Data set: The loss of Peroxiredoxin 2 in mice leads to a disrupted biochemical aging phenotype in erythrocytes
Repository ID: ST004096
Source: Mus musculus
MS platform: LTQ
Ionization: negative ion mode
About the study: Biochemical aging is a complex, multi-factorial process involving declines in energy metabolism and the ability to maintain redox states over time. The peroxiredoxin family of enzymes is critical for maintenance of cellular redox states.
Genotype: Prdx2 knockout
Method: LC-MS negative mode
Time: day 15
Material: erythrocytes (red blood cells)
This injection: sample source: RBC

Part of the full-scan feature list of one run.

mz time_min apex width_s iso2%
507.7 4.41 1.2e3 4 -
342.4 4.41 1.2e3 3 -
474.8 4.41 1.1e3 2 -
647.0 4.41 1.0e3 3 -
434.9 4.41 1.0e3 8 -
639.6 4.41 9.3e2 5 -
467.8 4.41 9.2e2 2 -
374.7 4.42 3.2e3 3 -
364.2 4.42 2.1e3 20 -
484.5 4.42 2.0e3 6 -
264.3 4.42 1.8e3 16 -
354.6 4.42 1.1e3 7 -
558.2 4.42 1.0e3 3 -
533.6 4.42 1.0e3 3 -
206.2 4.43 6.0e3 2 -
417.4 4.43 2.5e3 5 -
422.3 4.43 1.6e3 3 -
407.7 4.43 1.6e3 14 -
252.0 4.43 1.5e3 19 -
259.1 4.43 1.3e3 10 -
344.0 4.43 1.0e3 5 -
456.1 4.43 1.0e3 4 -
405.9 4.43 9.3e2 7 -
456.7 4.44 1.6e3 21 -
546.5 4.44 1.3e3 3 -
503.9 4.44 1.1e3 1 -
457.8 4.44 1.0e3 3 -
418.6 4.44 3.1e3 3 -
424.6 4.44 1.3e3 4 -
489.6 4.44 1.2e3 4 -
476.7 4.44 1.1e3 5 -
564.9 4.44 1.1e3 5 -
500.9 4.44 1.0e3 6 -
613.3 4.44 9.6e2 3 -
348.1 4.45 2.3e3 3 -
232.1 4.45 1.8e3 3 -
462.5 4.45 1.8e3 11 -
235.1 4.45 1.7e3 4 -
387.5 4.45 1.5e3 12 -
460.3 4.45 1.3e3 4 -
527.8 4.45 1.2e3 3 -
480.5 4.45 1.1e3 3 -
324.5 4.45 1.1e3 3 -
522.0 4.45 9.3e2 5 -
257.2 4.46 6.0e3 2 -
314.6 4.46 1.9e3 5 -
342.9 4.46 1.8e3 1 -
353.0 4.46 1.2e3 3 -
384.8 4.46 1.1e3 8 -
490.1 4.46 1.1e3 7 -
344.6 4.46 1.0e3 5 -
239.1 4.47 5.1e3 3 -
373.0 4.47 1.8e3 5 -
303.3 4.47 1.7e3 10 -
262.3 4.47 1.5e3 3 -
287.0 4.47 1.3e3 5 -
388.7 4.47 1.2e3 4 -
448.6 4.47 1.2e3 9 -
446.4 4.47 1.1e3 7 -
432.7 4.47 1.0e3 2 -
475.0 4.47 9.9e2 4 -
447.5 4.47 9.6e2 8 -
452.6 4.47 9.5e2 8 -
379.1 4.47 9.3e2 5 -
396.7 4.47 1.6e3 8 -
399.4 4.47 1.6e3 3 -
376.7 4.47 1.4e3 5 -
469.0 4.47 1.4e3 7 -
474.2 4.47 1.2e3 4 -
366.5 4.47 1.2e3 5 -
311.0 4.48 2.6e3 4 -
416.6 4.48 1.6e3 6 -
357.7 4.48 1.2e3 7 -
394.4 4.48 1.2e3 11 -
573.4 4.48 1.2e3 3 -
575.2 4.48 1.0e3 4 -
472.4 4.48 9.8e2 6 -
506.7 4.48 9.2e2 9 -
454.3 4.49 1.1e3 10 -
583.8 4.49 9.3e2 3 -
341.0 4.50 1.4e3 3 -
409.2 4.50 1.1e3 3 -
382.8 4.50 1.1e3 6 -
525.3 4.50 9.6e2 2 -
378.3 4.50 2.1e3 2 -
546.1 4.50 1.6e3 3 -
485.3 4.50 1.2e3 7 -
386.7 4.50 1.2e3 7 -
424.4 4.50 1.2e3 7 -
310.4 4.50 1.0e3 11 -
502.9 4.50 9.9e2 5 -
301.2 4.51 1.6e3 7 -
140.2 4.51 1.6e3 15 -
518.7 4.51 1.0e3 2 -
566.3 4.51 1.0e3 3 -
252.6 4.52 1.3e3 5 -
483.7 4.52 1.2e3 7 -
405.3 4.52 1.2e3 6 -
373.8 4.52 1.1e3 5 -
420.9 4.52 1.1e3 5 -
